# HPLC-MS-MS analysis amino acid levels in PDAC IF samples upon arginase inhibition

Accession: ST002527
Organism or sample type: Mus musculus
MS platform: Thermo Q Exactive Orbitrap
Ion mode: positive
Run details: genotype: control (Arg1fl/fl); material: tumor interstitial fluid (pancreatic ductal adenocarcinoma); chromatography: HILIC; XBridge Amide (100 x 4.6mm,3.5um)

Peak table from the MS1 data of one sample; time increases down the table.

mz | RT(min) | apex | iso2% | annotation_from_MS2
81.045 | 0.10 | 3.7e6 | - |
74.096 | 0.12 | 9.8e6 | - |
79.990 | 0.30 | 1.4e6 | - |
83.060 | 0.43 | 1.1e7 | - |
105.042 | 0.43 | 1.1e6 | - |
95.060 | 0.59 | 1.3e6 | - | C5H7N2+
79.990 | 0.77 | 1.4e6 | - |
83.060 | 0.80 | 1.1e7 | - |
90.055 | 0.98 | 8.7e5 | - |
79.990 | 1.10 | 1.4e6 | - |
81.045 | 1.18 | 4.7e6 | - |
95.060 | 1.18 | 1.4e6 | - | C5H7N2+
83.060 | 1.21 | 1.1e7 | - |
79.990 | 1.26 | 1.5e6 | - |
81.045 | 1.49 | 4.5e6 | - |
90.055 | 1.49 | 8.9e5 | - |
79.990 | 1.57 | 1.4e6 | - |
90.055 | 1.59 | 8.5e5 | - |
83.060 | 1.75 | 1.0e7 | - |
90.055 | 1.80 | 8.6e5 | - |
81.045 | 1.85 | 4.2e6 | - |
83.060 | 1.96 | 1.1e7 | - |
83.060 | 2.27 | 9.9e6 | - |
79.990 | 2.29 | 1.3e6 | - |
83.060 | 2.50 | 1.1e7 | - |
81.045 | 2.50 | 4.5e6 | - |
95.060 | 2.50 | 1.3e6 | - |
90.055 | 2.68 | 8.6e5 | - |
83.060 | 2.79 | 1.0e7 | - |
105.042 | 2.86 | 1.0e6 | - |
79.990 | 2.91 | 1.3e6 | - |
95.060 | 3.02 | 1.2e6 | - | C5H7N2+
83.060 | 3.04 | 1.0e7 | - |
81.045 | 3.04 | 4.4e6 | - |
90.055 | 3.04 | 8.6e5 | - |
79.990 | 3.15 | 1.1e6 | - |
81.045 | 3.28 | 3.8e6 | - |
458.420 | 3.43 | 8.8e6 | 4 | C27H56NO4+
338.341 | 3.45 | 7.4e6 | 2 |
228.196 | 3.47 | 1.5e7 | 1 | C13H26NO2+
244.191 | 3.47 | 1.2e7 | 1 | C13H26NO3+
226.180 | 3.47 | 7.7e6 | 1 | C13H24NO2+
209.153 | 3.47 | 2.9e6 | - |
430.389 | 3.47 | 2.6e6 | 3 |
198.185 | 3.47 | 1.6e6 | - |
173.132 | 3.47 | 1.4e6 | - |
386.326 | 3.47 | 1.2e6 | - |
191.143 | 3.47 | 1.2e6 | - |
209.177 | 3.47 | 1.1e6 | - |
208.169 | 3.47 | 9.9e5 | - |
163.148 | 3.47 | 9.5e5 | - |
424.282 | 3.50 | 1.6e6 | 8 |
376.342 | 3.50 | 1.2e6 | - |
105.042 | 3.50 | 1.2e6 | - |
352.320 | 3.50 | 1.1e6 | - |
444.379 | 3.50 | 1.1e6 | - |
354.336 | 3.50 | 9.0e5 | - |
386.209 | 3.52 | 2.6e6 | - |
79.990 | 3.52 | 1.5e6 | - |
393.286 | 3.55 | 6.7e7 | 3 |
434.312 | 3.55 | 3.3e7 | 3 | C23H40N5O3+
414.215 | 3.55 | 2.8e7 | - |
398.241 | 3.55 | 1.4e7 | - |
376.259 | 3.55 | 1.0e7 | 4 |
64.016 | 3.55 | 2.2e6 | - |
418.352 | 3.55 | 1.0e6 | - |
390.321 | 3.57 | 4.0e7 | 3 | C21H44NO5+
373.294 | 3.57 | 1.0e7 | 3 |
411.250 | 3.57 | 8.8e6 | 6 |
355.284 | 3.57 | 8.4e6 | 2 |
395.276 | 3.57 | 5.4e6 | 2 |
438.196 | 3.57 | 3.5e6 | - |
431.347 | 3.57 | 1.6e6 | - |
348.310 | 3.57 | 8.8e5 | - |
415.234 | 3.59 | 9.9e5 | - |
299.149 | 3.59 | 8.2e5 | - |
432.262 | 3.59 | 8.1e5 | - |
119.085 | 3.61 | 7.7e6 | - |
397.200 | 3.61 | 1.5e6 | - |
295.117 | 3.61 | 1.4e6 | - |
432.237 | 3.64 | 2.2e8 | 4 |
415.211 | 3.64 | 2.0e8 | 4 |
453.167 | 3.64 | 7.2e7 | 5 |
83.060 | 3.64 | 1.4e7 | - |
437.193 | 3.64 | 1.4e7 | - |
450.378 | 3.64 | 8.9e6 | 5 |
281.138 | 3.64 | 7.5e6 | 1 |
135.080 | 3.64 | 3.7e6 | - |
375.310 | 3.64 | 1.7e6 | - |
357.299 | 3.64 | 1.1e6 | - |
392.337 | 3.64 | 9.4e5 | - |
433.351 | 3.64 | 8.8e5 | - |
473.264 | 3.66 | 4.3e7 | 4 |
81.045 | 3.66 | 4.3e6 | - |
362.290 | 3.66 | 2.0e6 | - |
274.084 | 3.66 | 1.9e6 | - |
471.307 | 3.66 | 1.0e6 | 35 |
455.333 | 3.66 | 8.5e5 | - |
404.206 | 3.68 | 3.0e7 | 4 | C22H30NO6+
387.192 | 3.68 | 1.4e7 | 2 |
